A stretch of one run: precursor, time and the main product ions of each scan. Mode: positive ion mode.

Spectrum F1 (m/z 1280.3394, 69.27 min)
strong (>30%): 341.044 355.100 356.007 357.076 429.133 430.103 431.039 505.088
medium (5-30%): 267.022 281.066 282.001 283.172 324.945 325.985 326.985 328.652 341.963 342.998 344.049 358.021 359.126 417.017 418.077 432.136 433.007 503.233 504.057 506.131 507.185 578.029 579.206 1025.027 1205.271 1245.446 1246.485 1247.179

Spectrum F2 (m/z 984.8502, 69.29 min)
strong (>30%): 639.534 966.938 967.950
medium (5-30%): 311.355 341.307 429.314 507.349 571.688 609.400 640.239 651.582 663.578 671.684 686.653 694.604 697.425 740.495 771.681 791.611 800.645 803.709 812.770 820.783 824.668 836.717 858.946 901.689 902.669 923.537 924.899 926.897 936.991 948.633 949.896 950.830 952.936

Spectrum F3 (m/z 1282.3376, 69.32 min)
strong (>30%): 343.007 355.055 356.073 357.061 358.067 429.147 430.175 431.174 432.120 433.020 505.217 506.170
medium (5-30%): 266.976 267.927 269.021 281.051 282.030 283.059 284.108 326.973 328.974 330.818 341.021 341.979 359.069 417.087 434.088 503.117 504.141 507.114 508.233 805.190 950.973 1026.738 1043.282 1248.747

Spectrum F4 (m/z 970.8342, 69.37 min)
strong (>30%): 952.838 953.855 970.841
medium (5-30%): 293.114 339.184 443.487 491.192 493.737 575.454 601.504 602.793 625.600 631.341 633.638 647.820 649.467 656.689 668.373 671.445 686.771 689.476 690.509 693.692 714.550 726.562 799.053 808.723 823.929 838.540 853.532 886.530 910.738 912.047 913.130 926.893 935.780

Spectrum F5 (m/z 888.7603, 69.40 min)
strong (>30%): 575.509 589.445 591.607 615.592 617.563 853.772 871.731
medium (5-30%): 573.602 590.451 592.412 601.595 870.903
weak (<5%): 574.636

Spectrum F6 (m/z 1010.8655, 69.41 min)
strong (>30%): 992.836
medium (5-30%): 349.414 395.380 411.353 450.344 549.362 552.432 571.451 605.862 607.460 615.476 631.688 659.554 663.710 665.862 754.566 795.744 809.801 818.738 824.713 834.719 881.636 887.734 891.062 906.802 914.890 923.065 932.854 934.685 946.732 950.678 975.121 976.143 978.899 993.828 994.511

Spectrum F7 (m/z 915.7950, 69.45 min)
strong (>30%): 602.575 616.521 617.510 618.517 880.742 898.750
medium (5-30%): 599.567 600.572 601.624 615.503 897.810

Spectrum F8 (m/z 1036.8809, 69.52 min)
strong (>30%): 586.542 876.741 976.768 978.943 1018.890
medium (5-30%): 400.373 451.474 519.496 531.512 598.495 630.721 650.618 673.288 692.835 706.578 754.724 767.713 804.927 830.593 842.619 874.741 890.964 895.723 901.662 908.779 914.765 919.766 920.918 921.871 949.971 960.234 962.867 988.938 1000.812 1017.811 1019.743

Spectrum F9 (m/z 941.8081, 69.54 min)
strong (>30%): 576.473 685.575 923.844 924.787
medium (5-30%): 289.199 348.292 349.299 350.379 574.801 575.513 578.567 592.697 599.483 600.478 601.550 602.783 615.827 620.672 627.242 640.613 659.683 660.571 662.631 684.801 687.633 752.628 859.381 881.927 882.833 884.118 898.949 899.850 906.005 906.834 909.938 922.989

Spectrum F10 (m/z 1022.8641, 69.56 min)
strong (>30%): 677.698 1004.857
medium (5-30%): 389.129 462.422 467.443 487.584 517.532 537.473 549.396 575.575 613.580 615.413 624.802 647.479 681.644 691.589 741.893 751.653 794.680 841.818 857.854 881.997 883.058 911.796 922.840 929.658 939.603 946.752 962.565 963.323 964.088 978.669 986.816 992.934 995.074 1005.858

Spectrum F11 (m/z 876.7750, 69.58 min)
strong (>30%): 859.733
medium (5-30%): 575.499 576.519 577.517 578.501 579.532 580.596 597.469 601.514 602.506 603.510 621.497 841.744 858.780
weak (<5%): 600.574

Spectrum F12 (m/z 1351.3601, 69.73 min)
strong (>30%): 280.974 341.061 355.064 356.050 429.145 430.098 503.079
medium (5-30%): 282.157 283.038 325.004 325.974 327.005 342.029 343.108 357.091 415.020 431.023 504.117 505.158 728.132 1319.200
weak (<5%): 369.232 417.025 800.668

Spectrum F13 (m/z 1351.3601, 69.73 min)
strong (>30%): 281.062 341.031 355.065 356.127 429.061 430.084 503.109
medium (5-30%): 324.899 326.024 326.966 341.965 415.117 416.046 504.141 1318.364

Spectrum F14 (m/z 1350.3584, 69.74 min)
strong (>30%): 340.980 355.054 429.054 503.062
medium (5-30%): 281.077 324.947 326.972 369.108 415.041 577.176 1317.276

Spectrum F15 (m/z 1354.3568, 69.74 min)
strong (>30%): 341.006 355.041 355.994 357.109 429.072 430.068 431.033 432.143 504.219 505.100
medium (5-30%): 281.003 282.028 283.121 324.991 326.961 328.079 329.007 342.001 342.983 344.048 358.116 369.128 415.055 417.033 418.013 433.078 503.247 506.153 578.330 653.055 1097.517 1114.969 1319.498 1320.391 1321.250 1336.039

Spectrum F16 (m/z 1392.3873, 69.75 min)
strong (>30%): 784.647 1374.365
medium (5-30%): 441.051 561.351 567.104 1357.026

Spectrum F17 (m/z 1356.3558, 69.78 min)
strong (>30%): 340.939 355.041 356.097 357.056 359.056 429.101 430.117 431.121 432.016 504.140 505.206 508.251 1323.266
medium (5-30%): 281.057 282.089 283.044 324.991 325.982 327.079 327.953 328.931 340.197 342.005 342.992 346.956 358.188 415.130 418.243 433.065 506.133 507.115 1100.047 1101.273 1115.900 1322.546 1339.286

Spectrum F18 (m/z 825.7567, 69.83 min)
strong (>30%): 550.536 551.505 552.489 579.526 580.505
medium (5-30%): 524.489 525.501 526.562 549.508 553.492 554.486 578.568 808.816
weak (<5%): 523.518

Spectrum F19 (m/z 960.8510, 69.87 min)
strong (>30%): 615.650 925.724 926.794 928.816 942.744 943.832
medium (5-30%): 412.374 419.248 454.356 495.148 580.367 601.660 613.590 625.684 631.677 632.821 637.484 639.538 641.542 642.415 651.815 661.741 680.698 705.609 772.690 773.750 786.671 820.839 856.810 862.987 884.781 900.752 902.645 904.353 906.737 945.121

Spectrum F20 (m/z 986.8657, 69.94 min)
strong (>30%): 599.528 928.870 954.917 968.905 969.725 986.852
medium (5-30%): 391.371 452.504 520.565 563.639 565.767 592.587 597.558 601.760 615.529 639.619 665.716 673.358 681.606 761.672 784.580 794.936 822.033 839.009 840.749 842.862 868.592 903.609 910.710 923.101 926.798 940.557 951.923 956.034 958.935 966.197

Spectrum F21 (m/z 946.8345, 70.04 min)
strong (>30%): 601.646 928.849 929.938
medium (5-30%): 573.617 575.511 577.583 588.896 591.516 593.600 603.587 610.608 613.539 615.582 617.497 619.416 630.484 634.339 647.535 649.549 651.664 673.544 677.537 692.674 772.598 788.797 847.845 848.860 855.878 868.714 870.679 872.856 886.782 887.901 888.796 904.806 911.851

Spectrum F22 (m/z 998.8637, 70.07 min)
strong (>30%): 980.898
medium (5-30%): 354.379 405.290 436.382 467.536 481.478 488.363 550.730 551.566 591.554 602.054 607.521 609.461 629.419 636.466 651.638 653.523 694.463 699.596 714.618 743.514 806.725 810.859 848.057 851.811 863.553 864.722 885.726 922.812 926.101 938.646 954.457 958.487 962.934 964.414 981.929

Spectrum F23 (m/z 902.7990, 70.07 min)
strong (>30%): 602.527 603.522 604.511 605.522 885.785
medium (5-30%): 601.536 867.735 884.813

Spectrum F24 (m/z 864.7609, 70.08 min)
strong (>30%): 591.489 847.711
medium (5-30%): 549.458 551.513 565.454 573.441 577.553 593.494 619.512 829.742 846.799

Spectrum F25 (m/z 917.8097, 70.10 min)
strong (>30%): 602.615 617.502 618.531 620.629 882.771 900.787
medium (5-30%): 551.450 599.623 600.547 601.670 603.573 604.613 619.402 661.612 858.729 898.840 899.855
weak (<5%): 552.411 634.499

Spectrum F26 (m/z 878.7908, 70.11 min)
strong (>30%): 577.539 578.528 579.526 580.492 603.574 604.567 605.535 861.770
medium (5-30%): 575.501 576.521 581.535 597.490 599.526 601.615 602.564 606.590 607.650 623.524 843.850 860.751

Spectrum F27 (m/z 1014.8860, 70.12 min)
strong (>30%): 954.960 996.890
medium (5-30%): 280.349 295.299 467.384 507.518 509.461 517.423 529.309 539.325 578.584 587.474 591.671 599.455 601.953 607.572 617.603 621.522 630.621 635.462 758.807 806.710 807.612 842.935 854.877 884.801 887.059 899.042 937.868 938.748 943.974 956.938 978.807 979.853 980.778 998.037

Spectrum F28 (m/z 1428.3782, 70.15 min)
strong (>30%): 355.288 429.048 431.050 504.086 505.166
medium (5-30%): 324.929 328.997 341.942 342.962 356.043 358.059 370.161 400.922 416.205 430.153 433.100 869.726 1173.077

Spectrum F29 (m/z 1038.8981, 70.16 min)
strong (>30%): 978.848 980.827 1020.845 1021.923
medium (5-30%): 565.405 573.105 577.542 589.490 601.526 603.495 607.679 615.487 617.748 623.521 634.447 637.530 689.649 776.739 781.401 792.598 838.435 844.606 867.773 878.737 889.890 892.786 899.991 936.904 944.404 948.735 962.929 969.096 974.902 979.802 1003.803 1008.948

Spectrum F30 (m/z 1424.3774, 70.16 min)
strong (>30%): 324.920 340.925 355.012 429.113 503.107 576.826
medium (5-30%): 326.941 344.934 358.867 369.029 415.075 474.937 947.386 963.503 1055.531 1094.855 1111.327 1368.036 1390.911
weak (<5%): 533.464 1406.697

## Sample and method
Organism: Mus musculus
Sample: material: lung; method: LC-MS/MS lipidomics, HSS T3 column, Velos Orbitrap, positive mode; strain: C57BL/6J
Title: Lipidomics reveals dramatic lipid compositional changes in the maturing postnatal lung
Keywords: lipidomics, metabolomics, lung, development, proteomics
